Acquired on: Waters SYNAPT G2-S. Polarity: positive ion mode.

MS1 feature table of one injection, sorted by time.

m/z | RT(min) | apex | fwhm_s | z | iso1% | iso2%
381.820 | 21.35 | 2.8e2 | 84 | - | - | -
332.850 | 21.35 | 2.8e2 | 76 | - | - | -
393.826 | 21.35 | 2.7e2 | 28 | - | - | -
273.857 | 21.35 | 2.7e2 | 33 | - | - | -
208.913 | 21.35 | 2.0e2 | 43 | - | - | -
318.863 | 21.43 | 6.2e2 | 23 | - | - | -
247.892 | 21.43 | 4.8e2 | 52 | - | - | -
336.863 | 21.43 | 4.3e2 | 56 | - | - | -
314.847 | 21.43 | 2.8e2 | 67 | - | - | -
251.908 | 21.43 | 2.6e2 | 28 | - | - | -
352.830 | 21.43 | 2.5e2 | 28 | - | - | -
453.793 | 21.43 | 2.1e2 | 23 | - | - | -
303.845 | 21.43 | 2.1e2 | 28 | - | - | -
407.821 | 21.48 | 8.9e2 | 200 | - | - | -
234.867 | 21.48 | 7.6e2 | 31 | - | - | -
347.820 | 21.48 | 6.1e2 | 28 | - | - | -
245.888 | 21.48 | 5.5e2 | 28 | - | - | -
330.847 | 21.48 | 4.4e2 | 97 | - | - | -
216.941 | 21.48 | 4.4e2 | 95 | - | - | -
226.910 | 21.48 | 3.1e2 | 77 | - | - | -
376.849 | 21.48 | 3.0e2 | 97 | - | - | -
235.872 | 21.48 | 2.5e2 | 23 | - | - | -
252.908 | 21.48 | 2.5e2 | 28 | - | - | -
301.849 | 21.54 | 6.7e2 | 40 | - | - | -
133.912 | 21.54 | 5.5e2 | 89 | - | - | -
385.833 | 21.54 | 4.1e2 | 28 | - | - | -
354.869 | 21.54 | 3.3e2 | 20 | - | - | -
302.849 | 21.54 | 3.3e2 | 28 | - | - | -
199.180 | 21.54 | 3.0e2 | 56 | - | - | -
140.917 | 21.54 | 2.5e2 | 40 | - | - | -
501.731 | 21.54 | 2.2e2 | 79 | - | - | -
186.918 | 21.54 | 1.9e2 | 28 | - | - | -
375.811 | 21.62 | 3.4e2 | 77 | - | - | -
302.080 | 21.62 | 3.3e2 | 48 | - | - | -
364.821 | 21.62 | 3.1e2 | 64 | - | - | -
312.840 | 21.62 | 2.8e2 | 44 | - | - | -
380.820 | 21.62 | 2.7e2 | 28 | - | - | -
218.938 | 21.62 | 2.5e2 | 28 | - | - | -
197.909 | 21.62 | 2.2e2 | 80 | - | - | -
161.097 | 21.62 | 1.7e2 | 31 | - | - | -
275.887 | 21.68 | 7.7e2 | 23 | - | - | -
218.867 | 21.68 | 6.3e2 | 128 | - | - | -
311.839 | 21.68 | 5.1e2 | 63 | - | - | -
191.931 | 21.68 | 4.0e2 | 23 | - | - | -
188.938 | 21.68 | 3.6e2 | 99 | - | - | -
353.833 | 21.68 | 3.3e2 | 28 | - | - | -
203.053 | 21.68 | 2.9e2 | 144 | - | - | -
236.943 | 21.68 | 2.7e2 | 28 | - | - | -
459.801 | 21.68 | 2.1e2 | 25 | - | - | -
188.902 | 21.68 | 1.8e2 | 31 | - | - | -
262.865 | 21.76 | 6.6e2 | 56 | - | - | -
168.918 | 21.76 | 4.0e2 | 64 | - | - | -
462.776 | 21.76 | 3.7e2 | 40 | - | - | -
232.890 | 21.76 | 3.4e2 | 84 | - | - | -
375.856 | 21.76 | 3.0e2 | 28 | - | - | -
424.786 | 21.76 | 2.8e2 | 56 | - | - | -
319.848 | 21.76 | 2.6e2 | 72 | - | - | -
280.907 | 21.76 | 2.6e2 | 120 | - | - | -
554.745 | 21.76 | 2.2e2 | 61 | - | - | -
239.877 | 21.81 | 6.2e2 | 84 | - | - | -
479.750 | 21.81 | 4.0e2 | 84 | - | - | -
387.836 | 21.81 | 3.3e2 | 21 | - | - | -
351.833 | 21.81 | 2.7e2 | 79 | - | - | -
329.808 | 21.81 | 2.2e2 | 31 | - | - | -
127.040 | 21.81 | 2.1e2 | 28 | - | - | -
241.884 | 21.89 | 8.4e2 | 120 | - | - | -
413.272 | 21.89 | 6.1e2 | 31 | - | - | -
429.240 | 21.89 | 4.3e2 | 95 | - | - | -
325.834 | 21.89 | 4.1e2 | 135 | - | - | -
439.785 | 21.89 | 3.3e2 | 44 | - | - | -
440.791 | 21.89 | 3.1e2 | 31 | - | - | -
277.869 | 21.89 | 2.9e2 | 43 | - | - | -
357.812 | 21.89 | 2.8e2 | 51 | - | - | -
485.795 | 21.89 | 2.6e2 | 20 | - | - | -
296.841 | 21.89 | 2.6e2 | 23 | - | - | -
474.774 | 21.89 | 2.5e2 | 35 | - | - | -
257.148 | 21.95 | 5.3e2 | 120 | - | - | -
209.940 | 21.95 | 3.6e2 | 41 | - | - | -
229.141 | 21.95 | 3.4e2 | 131 | - | - | -
131.951 | 21.95 | 3.1e2 | 112 | - | - | -
507.750 | 21.95 | 1.9e2 | 44 | - | - | -
349.817 | 21.95 | 1.8e2 | 28 | - | - | -
258.886 | 22.01 | 8.1e2 | 163 | - | - | -
223.907 | 22.01 | 5.2e2 | 199 | - | - | -
385.804 | 22.01 | 4.6e2 | 79 | - | - | -
297.876 | 22.01 | 2.6e2 | 23 | - | - | -
349.850 | 22.01 | 2.3e2 | 36 | - | - | -
226.899 | 22.09 | 3.7e2 | 33 | - | - | -
193.917 | 22.09 | 3.6e2 | 128 | - | - | -
486.764 | 22.09 | 3.5e2 | 51 | - | - | -
397.825 | 22.09 | 3.2e2 | 44 | - | - | -
387.810 | 22.09 | 2.7e2 | 25 | - | - | -
303.842 | 22.09 | 2.6e2 | 40 | - | - | -
365.829 | 22.09 | 2.5e2 | 48 | - | - | -
117.935 | 22.09 | 2.3e2 | 84 | - | - | -
169.906 | 22.09 | 1.9e2 | 28 | - | - | -
198.930 | 22.09 | 1.7e2 | 33 | - | - | -
367.835 | 22.14 | 7.3e2 | 67 | - | - | -
363.860 | 22.14 | 6.0e2 | 48 | - | - | -
149.023 | 22.14 | 5.3e2 | 61 | - | - | -
280.871 | 22.14 | 5.2e2 | 48 | - | - | -
401.804 | 22.14 | 5.0e2 | 61 | - | - | -
210.931 | 22.14 | 4.9e2 | 23 | - | - | -
341.839 | 22.14 | 4.9e2 | 36 | - | - | -
396.789 | 22.14 | 4.7e2 | 104 | - | - | -
367.799 | 22.14 | 3.6e2 | 108 | - | - | -
382.833 | 22.14 | 3.5e2 | 100 | - | - | -
262.921 | 22.14 | 3.3e2 | 72 | - | - | -
435.783 | 22.14 | 2.9e2 | 25 | - | - | -
185.891 | 22.14 | 2.4e2 | 52 | - | - | -
329.873 | 22.14 | 2.2e2 | 44 | - | - | -
214.917 | 22.22 | 1.7e3 | 174 | - | - | -
414.269 | 22.22 | 7.0e2 | 159 | - | - | -
213.889 | 22.22 | 5.4e2 | 80 | - | - | -
242.886 | 22.22 | 4.7e2 | 84 | - | - | -
169.932 | 22.22 | 3.4e2 | 76 | - | - | -
273.856 | 22.22 | 2.8e2 | 16 | - | - | -
250.955 | 22.22 | 2.8e2 | 44 | - | - | -
350.821 | 22.22 | 2.7e2 | 59 | - | - | -
302.851 | 22.22 | 2.5e2 | 25 | - | - | -
335.827 | 22.22 | 2.4e2 | 40 | - | - | -
296.836 | 22.22 | 2.2e2 | 25 | - | - | -
255.878 | 22.28 | 7.6e2 | 56 | - | - | -
370.838 | 22.28 | 5.2e2 | 143 | - | - | -
246.892 | 22.28 | 5.0e2 | 52 | - | - | -
252.875 | 22.28 | 4.6e2 | 67 | - | - | -
407.826 | 22.28 | 4.3e2 | 56 | - | - | -
192.939 | 22.28 | 4.2e2 | 56 | - | - | -
281.860 | 22.28 | 3.6e2 | 49 | - | - | -
259.885 | 22.28 | 3.5e2 | 92 | - | - | -
464.781 | 22.28 | 3.2e2 | 20 | - | - | -
315.861 | 22.28 | 3.2e2 | 84 | - | - | -
492.777 | 22.28 | 2.9e2 | 72 | - | - | -
386.802 | 22.28 | 2.9e2 | 95 | - | - | -
228.893 | 22.28 | 2.6e2 | 36 | - | - | -
144.930 | 22.28 | 2.1e2 | 40 | - | - | -
247.890 | 22.36 | 6.4e2 | 151 | - | - | -
269.870 | 22.36 | 4.2e2 | 36 | - | - | -
278.899 | 22.36 | 3.8e2 | 23 | - | - | -
477.778 | 22.36 | 3.3e2 | 67 | - | - | -
417.808 | 22.36 | 3.2e2 | 80 | - | - | -
229.893 | 22.36 | 3.1e2 | 48 | - | - | -
467.790 | 22.36 | 3.0e2 | 72 | - | - | -
202.895 | 22.36 | 3.0e2 | 92 | - | - | -
191.930 | 22.36 | 2.8e2 | 44 | - | - | -
546.733 | 22.36 | 2.7e2 | 40 | - | - | -
179.064 | 22.36 | 2.5e2 | 48 | - | - | -
316.866 | 22.36 | 2.5e2 | 84 | - | - | -
381.814 | 22.36 | 2.2e2 | 36 | - | - | -
409.791 | 22.36 | 2.1e2 | 67 | - | - | -
234.949 | 22.36 | 2.0e2 | 41 | - | - | -
224.911 | 22.41 | 1.2e3 | 164 | - | - | -
269.874 | 22.41 | 7.1e2 | 64 | - | - | -
411.792 | 22.41 | 3.3e2 | 100 | - | - | -
294.835 | 22.41 | 2.8e2 | 44 | - | - | -
189.945 | 22.41 | 2.7e2 | 100 | - | - | -
352.833 | 22.41 | 2.2e2 | 40 | - | - | -
408.820 | 22.41 | 2.1e2 | 33 | - | - | -
328.879 | 22.47 | 7.8e2 | 23 | - | - | -
365.105 | 22.47 | 6.1e2 | 61 | - | - | -
447.811 | 22.47 | 4.0e2 | 127 | - | - | -
437.820 | 22.47 | 3.8e2 | 72 | - | - | -
419.773 | 22.47 | 3.8e2 | 51 | - | - | -
209.943 | 22.47 | 3.7e2 | 25 | - | - | -
219.936 | 22.47 | 3.2e2 | 156 | - | - | -
463.775 | 22.47 | 2.8e2 | 64 | - | - | -
348.888 | 22.47 | 2.6e2 | 52 | - | - | -
263.862 | 22.47 | 2.6e2 | 28 | - | - | -
171.148 | 22.55 | 3.9e2 | 72 | - | - | -
387.842 | 22.55 | 3.8e2 | 23 | - | - | -
386.836 | 22.55 | 3.2e2 | 48 | - | - | -
412.772 | 22.55 | 2.3e2 | 36 | - | - | -
289.862 | 22.55 | 2.3e2 | 20 | - | - | -
172.977 | 22.55 | 2.0e2 | 23 | - | - | -
222.908 | 22.55 | 2.0e2 | 40 | - | - | -
311.855 | 22.55 | 1.9e2 | 33 | - | - | -
459.765 | 22.55 | 1.6e2 | 16 | - | - | -
247.894 | 22.61 | 5.9e2 | 44 | - | - | -
295.840 | 22.61 | 5.7e2 | 71 | - | - | -
179.913 | 22.61 | 5.4e2 | 48 | - | - | -
409.818 | 22.61 | 4.2e2 | 79 | - | - | -
186.901 | 22.61 | 3.9e2 | 248 | - | - | -
380.825 | 22.61 | 3.7e2 | 80 | - | - | -
305.865 | 22.61 | 3.5e2 | 64 | - | - | -
174.939 | 22.61 | 3.2e2 | 176 | - | - | -
199.181 | 22.61 | 3.1e2 | 64 | - | - | -
353.833 | 22.61 | 2.6e2 | 35 | - | - | -
126.972 | 22.61 | 2.3e2 | 64 | - | - | -
479.743 | 22.61 | 1.9e2 | 28 | - | - | -
357.842 | 22.69 | 8.0e2 | 56 | - | - | -
134.942 | 22.69 | 6.7e2 | 69 | - | - | -
369.841 | 22.69 | 4.0e2 | 40 | - | - | -
394.790 | 22.69 | 3.6e2 | 112 | - | - | -
429.800 | 22.69 | 2.8e2 | 25 | - | - | -
347.822 | 22.69 | 2.6e2 | 31 | - | - | -
253.907 | 22.69 | 2.6e2 | 23 | - | - | -
234.864 | 22.74 | 8.8e2 | 72 | - | - | -
264.901 | 22.74 | 4.9e2 | 36 | - | - | -
219.057 | 22.74 | 4.3e2 | 104 | - | - | -
371.832 | 22.74 | 3.2e2 | 69 | - | - | -
